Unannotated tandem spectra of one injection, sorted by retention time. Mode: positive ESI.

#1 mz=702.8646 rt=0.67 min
226.952;100, 158.964;48, 90.977;40, 362.926;21, 430.914;6,
294.939;5

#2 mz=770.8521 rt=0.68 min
226.952;100, 158.964;43, 90.977;34, 362.927;27, 430.913;13

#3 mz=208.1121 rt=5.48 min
208.112;100, 84.960;49, 143.997;28, 102.971;15, 120.981;13,
125.986;7, 167.013;5, 162.007;4, 138.991;2

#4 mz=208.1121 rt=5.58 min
208.112;100, 84.960;36, 143.997;20, 102.971;12, 120.981;9,
125.986;6, 167.013;4, 162.007;3

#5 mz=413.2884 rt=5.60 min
114.092;100, 228.160;16, 340.752;15, 396.167;10, 341.245;9,
96.082;8, 378.160;8, 209.165;6, 151.075;6, 322.249;6,
227.176;5

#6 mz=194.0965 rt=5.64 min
194.097;100, 135.044;14, 107.049;1, 176.071;1

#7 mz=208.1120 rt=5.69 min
84.960;100, 208.112;94, 143.997;56, 102.971;33, 120.981;27,
125.986;16, 167.013;11, 162.007;8

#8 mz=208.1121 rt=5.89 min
208.112;100, 84.960;17, 143.997;10, 102.971;6, 120.981;5,
125.987;2, 167.013;2, 162.007;1

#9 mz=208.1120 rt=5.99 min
208.112;100, 84.960;27, 143.997;14, 102.971;9, 120.981;7,
125.986;4, 167.013;3, 162.008;2

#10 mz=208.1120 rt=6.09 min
208.112;100, 84.960;19, 143.997;10, 102.971;6, 120.981;5,
125.987;3, 167.013;2, 162.007;2, 193.088;1

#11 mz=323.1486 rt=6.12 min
323.148;100, 305.139;27, 217.123;22, 245.118;22, 277.144;21,
259.133;20, 203.106;19, 263.128;18, 157.101;17, 305.175;15,
231.102;15, 185.096;13, 287.164;13, 259.170;13, 189.092;13,
287.127;12, 175.075;12, 161.096;11, 159.117;11, 199.112;11,
203.070;10, 171.117;10, 175.112;10, 217.087;9, 145.101;9,
227.107;9, 306.140;9, 273.112;8

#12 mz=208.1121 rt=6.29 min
208.112;100, 84.960;47, 143.997;28, 102.971;16, 120.981;14,
125.986;8, 167.013;6, 162.007;4, 138.992;2

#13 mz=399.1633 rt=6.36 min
323.147;100, 253.105;17, 364.143;5, 355.176;5, 367.137;4,
339.143;4, 101.060;4

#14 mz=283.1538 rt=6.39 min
225.112;100, 265.143;62, 283.153;58, 97.065;39, 207.102;33,
167.070;19, 219.138;15, 205.123;15, 247.133;14, 99.081;14,
121.065;13, 237.148;12, 179.107;10, 127.112;9, 223.096;9,
187.112;8, 251.090;7, 177.091;7, 205.086;7, 233.118;7,
109.102;6, 223.132;6, 163.076;6, 139.075;6, 191.107;6,
191.070;5, 111.045;5, 201.128;5

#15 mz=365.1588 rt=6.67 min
365.158;100, 333.132;20, 305.138;17, 347.147;16, 347.184;16,
287.128;15, 193.086;13, 348.149;12, 329.176;12, 315.122;12,
301.144;12, 319.154;11, 269.117;10, 227.107;10, 259.133;10,
241.123;9, 157.102;9, 203.107;8, 273.148;8, 269.154;8,
199.113;8, 245.118;8, 161.096;8, 301.180;8, 119.086;7,
217.123;7, 329.138;7, 125.060;7

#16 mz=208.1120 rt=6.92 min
84.960;100, 208.112;94, 143.997;56, 102.971;32, 134.060;30,
120.981;26, 125.986;16, 167.013;12, 162.007;8

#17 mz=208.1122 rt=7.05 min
208.112;100, 84.960;29, 143.997;16, 102.971;9, 120.981;7,
125.987;4, 167.013;3, 162.008;2

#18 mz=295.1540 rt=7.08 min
295.153;100, 217.123;87, 281.139;66, 277.144;60, 235.133;52,
263.128;45, 189.128;45, 249.149;35, 207.138;32, 151.076;29,
231.138;29, 161.133;24, 121.065;21, 135.042;20, 107.086;19,
147.117;19, 105.070;18, 259.134;18, 171.117;18, 217.089;18,
245.118;18, 263.092;17, 189.091;17, 175.112;17, 220.179;16,
145.101;16, 199.113;16, 133.102;15

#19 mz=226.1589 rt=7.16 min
226.159;100, 162.008;17, 84.960;10, 143.997;5, 185.023;3,
102.971;3, 161.970;2, 120.981;2, 180.018;2, 132.967;1,
134.013;1, 166.123;1, 196.112;1, 208.141;1, 184.986;1,
114.956;1, 150.137;1

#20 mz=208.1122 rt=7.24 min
208.113;100, 120.081;73, 84.960;39, 143.997;20, 102.971;12,
120.981;9, 125.987;6, 167.013;4

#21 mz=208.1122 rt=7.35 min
84.960;100, 208.113;60, 143.997;54, 120.081;45, 102.971;32,
120.981;24, 125.986;17, 167.013;11, 162.007;7

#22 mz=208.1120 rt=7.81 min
84.960;100, 208.112;85, 143.997;55, 102.971;32, 120.981;26,
125.986;15, 167.013;12, 162.007;8, 120.081;7

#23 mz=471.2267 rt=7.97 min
273.101;100, 291.112;58, 245.070;27, 296.117;16, 263.081;12,
227.059;12, 255.093;6, 314.127;6, 301.096;6

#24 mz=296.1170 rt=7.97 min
273.101;100, 291.112;61, 245.070;27, 227.059;22, 296.118;20,
263.081;8, 255.090;6

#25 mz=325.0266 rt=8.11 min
297.032;100, 315.042;80, 167.005;19, 299.011;17, 320.048;17,
317.022;16, 325.027;14, 279.021;8, 148.995;7

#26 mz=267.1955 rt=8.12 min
267.194;100, 249.185;80, 189.164;32, 231.174;29, 203.179;24,
163.148;23, 147.117;23, 133.102;21, 213.164;20, 161.133;17,
221.190;17, 121.102;15, 207.175;15, 95.086;13, 107.086;13,
119.086;12, 173.133;10, 177.164;10, 123.081;10, 249.148;9,
225.044;8, 135.117;8, 191.144;7, 228.043;7, 165.128;7,
175.112;7, 111.081;6, 157.102;6

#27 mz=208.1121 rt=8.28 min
208.112;100, 84.960;64, 143.997;32, 102.971;19, 120.981;14,
125.986;9, 167.013;6, 162.007;4

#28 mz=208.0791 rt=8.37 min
84.960;100, 143.997;51, 102.971;30, 208.080;26, 120.981;25,
125.986;15, 167.013;12, 162.008;7

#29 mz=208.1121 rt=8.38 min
84.960;100, 143.997;56, 208.112;37, 102.971;32, 120.981;26,
125.986;16, 167.013;12, 162.007;7

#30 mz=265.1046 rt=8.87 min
265.105;100, 161.133;6, 81.071;4, 95.086;4, 247.167;4,
107.086;4, 125.097;4, 233.009;3, 157.884;3

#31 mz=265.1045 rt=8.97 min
265.105;100, 223.112;39, 247.111;6, 241.986;3, 205.101;3,
135.080;3, 137.060;2, 148.196;2, 181.101;2, 107.087;2,
109.102;2, 127.111;2

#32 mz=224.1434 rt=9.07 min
224.144;100, 159.969;16, 150.027;13, 113.964;9, 141.959;8,
149.023;7, 131.974;5, 178.058;4, 182.986;4, 90.948;3,
200.973;3, 155.975;3, 209.120;2, 195.104;2, 177.956;2,
154.990;1, 148.977;1, 108.959;1, 183.138;1, 156.982;1

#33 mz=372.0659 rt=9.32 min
98.985;100, 174.992;41, 251.000;20, 327.009;8

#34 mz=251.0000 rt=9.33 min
98.985;100, 174.992;5

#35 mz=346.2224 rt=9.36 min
98.985;100, 174.992;23, 252.998;12, 176.989;11, 265.217;9,
251.002;7, 227.201;5, 329.007;4, 81.071;4

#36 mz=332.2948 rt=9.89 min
149.060;100, 223.064;46, 225.043;37, 299.062;17, 332.295;16,
105.034;14, 81.071;6, 227.022;6, 140.107;5

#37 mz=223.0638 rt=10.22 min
167.086;100, 195.081;67, 181.065;11, 178.078;10, 165.070;10,
152.062;8, 177.070;7, 153.070;7, 194.073;6, 179.086;6,
105.034;5, 145.029;4, 205.076;4

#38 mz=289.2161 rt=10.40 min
111.117;100, 289.214;54, 133.065;36, 143.143;33, 133.101;26,
253.196;26, 197.133;19, 271.206;17, 111.081;13, 211.149;10,
129.128;10, 155.086;9, 95.086;8, 81.071;8, 159.117;8,
85.065;8, 147.117;7, 173.132;6, 107.086;6, 109.101;6,
171.116;5, 105.070;5, 131.085;5, 243.210;4

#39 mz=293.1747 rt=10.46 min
293.172;100, 237.112;51, 209.117;15, 181.050;10, 191.106;8,
219.101;5, 107.086;5, 251.128;5, 149.133;4, 95.086;4,
149.097;3, 81.071;3, 109.102;3, 153.054;3, 121.102;3,
173.096;3, 243.211;3, 233.133;3, 234.194;3, 133.102;2,
163.112;2, 145.101;2, 159.081;2, 137.096;2, 111.045;2,
119.086;2, 123.117;2, 275.201;2

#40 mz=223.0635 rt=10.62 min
223.064;100, 149.024;18, 207.032;13, 208.109;8, 91.058;7,
209.011;5

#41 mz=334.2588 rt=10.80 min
89.024;100, 145.086;73, 334.254;14, 186.158;7, 247.206;7,
303.217;6, 185.155;5

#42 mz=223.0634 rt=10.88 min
223.064;100, 207.032;13, 149.023;11, 91.058;10, 209.012;4,
158.973;2, 192.979;2, 111.080;2, 97.867;2, 176.985;2,
112.967;2, 107.022;2, 123.081;1, 97.027;1

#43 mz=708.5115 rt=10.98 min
495.266;100, 439.204;52, 607.392;48, 551.329;46, 663.455;35,
383.141;26, 327.078;8

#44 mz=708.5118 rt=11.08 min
495.267;100, 607.392;52, 551.329;51, 439.204;48, 663.455;47,
383.141;26, 327.077;8

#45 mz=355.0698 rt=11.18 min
91.058;100, 355.070;74, 285.010;68, 303.020;26, 268.979;18,
114.074;18

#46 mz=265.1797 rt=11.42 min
149.023;100, 265.177;55, 177.091;44

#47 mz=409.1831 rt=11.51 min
172.116;100, 116.053;52, 149.023;24, 204.088;16, 150.027;11,
250.123;5

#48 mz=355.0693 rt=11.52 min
91.058;100, 355.070;94, 285.009;70, 303.020;33, 268.979;20,
114.074;15, 93.037;7, 267.002;7, 103.076;5

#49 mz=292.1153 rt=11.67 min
292.115;100, 277.090;1, 169.086;1, 211.935;1, 80.023;1

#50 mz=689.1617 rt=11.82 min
356.071;100, 91.058;87, 355.070;83, 285.010;36, 299.062;31,
286.010;28, 300.062;26, 167.056;24, 374.081;19, 239.095;16,
416.038;15, 373.080;14, 114.074;11, 303.021;11, 240.096;9,
361.027;9, 362.028;9, 415.038;8, 268.978;8, 92.057;7,
360.029;6, 344.978;6, 168.056;6, 304.022;6, 432.087;5,
363.025;5, 225.043;5, 479.961;4

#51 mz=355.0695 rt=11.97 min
91.058;100, 285.010;77, 355.070;75, 303.020;23, 268.978;22,
114.074;19, 103.075;5

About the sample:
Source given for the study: environmental samples
Acquired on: Q Exactive
This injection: setting: surface seawater, pier; material: seawater dissolved organic matter; method: acidic mobile phase
Project: 2D-DOM I
